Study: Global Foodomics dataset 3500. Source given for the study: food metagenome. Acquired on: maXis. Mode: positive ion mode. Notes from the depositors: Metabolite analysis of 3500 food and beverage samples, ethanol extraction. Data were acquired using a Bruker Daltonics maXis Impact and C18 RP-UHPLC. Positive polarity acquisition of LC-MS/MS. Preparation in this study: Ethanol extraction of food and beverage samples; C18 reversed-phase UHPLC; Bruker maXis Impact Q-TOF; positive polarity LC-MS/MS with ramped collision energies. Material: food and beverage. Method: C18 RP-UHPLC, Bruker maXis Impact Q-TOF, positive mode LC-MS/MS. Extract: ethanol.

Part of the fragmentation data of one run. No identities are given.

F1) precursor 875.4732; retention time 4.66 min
msms <- data.frame(moz = c(169.1344, 174.0590, 303.1020, 304.0956, 325.1976, 569.8258, 570.3282, 667.8872, 875.4765),
  intensity = c(5, 8, 15, 5, 4, 5, 5, 5, 100))

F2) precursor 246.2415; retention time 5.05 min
msms <- data.frame(moz = c(88.0760, 106.0855, 228.2330, 229.2360, 246.2428),
  intensity = c(11, 8, 20, 3, 100))

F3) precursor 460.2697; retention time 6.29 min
msms <- data.frame(moz = c(107.0873, 111.0458, 119.0852, 120.0900, 129.0558, 133.0621, 135.0818, 136.0864, 415.2143),
  intensity = c(15, 9, 100, 10, 5, 5, 44, 6, 6))

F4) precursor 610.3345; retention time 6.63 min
msms <- data.frame(moz = c(122.0582, 158.0818, 176.0955, 220.0378, 263.2422, 274.0642, 337.2739, 338.2782, 339.2804),
  intensity = c(3, 8, 3, 12, 2, 2, 100, 22, 3))

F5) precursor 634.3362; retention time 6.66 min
msms <- data.frame(moz = c(93.0715, 107.0816, 119.0836, 122.0617, 131.0872, 133.0978, 147.1198, 158.0829, 171.1141, 176.0950, 203.1824, 220.0360, 269.2260, 274.0731, 361.2747, 362.2794, 363.2811, 473.1982),
  intensity = c(4, 4, 5, 6, 4, 6, 4, 12, 4, 8, 8, 17, 6, 5, 100, 33, 5, 5))

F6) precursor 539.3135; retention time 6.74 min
msms <- data.frame(moz = c(86.0967, 124.9990, 146.9815, 184.0736, 337.2738, 483.2485),
  intensity = c(5, 5, 14, 100, 10, 6))

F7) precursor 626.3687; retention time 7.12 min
msms <- data.frame(moz = c(122.0600, 140.0709, 152.0722, 188.0928, 220.0400, 464.3154, 476.9992, 477.9882, 478.9906, 541.0094, 542.0113, 542.3286, 543.3344, 559.0204, 560.0187, 622.0340, 623.0322, 624.0337),
  intensity = c(3, 3, 3, 9, 6, 2, 3, 3, 4, 11, 3, 12, 4, 2, 3, 7, 100, 24))

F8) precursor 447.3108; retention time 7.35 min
msms <- data.frame(moz = c(95.0858, 99.0414, 133.1020, 145.1007, 147.1149, 159.1185, 161.1321, 173.1317, 184.0716, 185.1308, 255.2103, 256.2146, 273.2213, 274.2241, 411.2933, 447.3133),
  intensity = c(6, 4, 4, 7, 16, 8, 15, 11, 3, 3, 100, 21, 73, 19, 5, 4))

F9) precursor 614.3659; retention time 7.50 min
msms <- data.frame(moz = c(122.0617, 123.0633, 140.0691, 158.0809, 176.0923, 220.0363, 294.0761, 341.3065, 342.3113, 542.3249, 543.3138, 560.3313, 561.3342),
  intensity = c(10, 5, 15, 35, 30, 9, 11, 100, 19, 12, 7, 22, 9))

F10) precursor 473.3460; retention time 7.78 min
msms <- data.frame(moz = c(473.2674, 473.3447),
  intensity = c(5, 100))

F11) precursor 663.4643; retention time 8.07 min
msms <- data.frame(moz = c(125.0003, 184.0739, 622.0282, 623.0204, 663.4649),
  intensity = c(2, 45, 13, 2, 100))

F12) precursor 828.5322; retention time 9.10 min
msms <- data.frame(moz = c(86.0968, 146.9834, 184.0734, 185.0736, 304.0937, 500.3079, 627.4635, 639.3751, 645.4684, 681.3779, 682.3851, 740.4480, 769.4599, 770.4618, 828.5372),
  intensity = c(3, 2, 100, 5, 3, 3, 2, 2, 3, 5, 4, 3, 11, 5, 16))
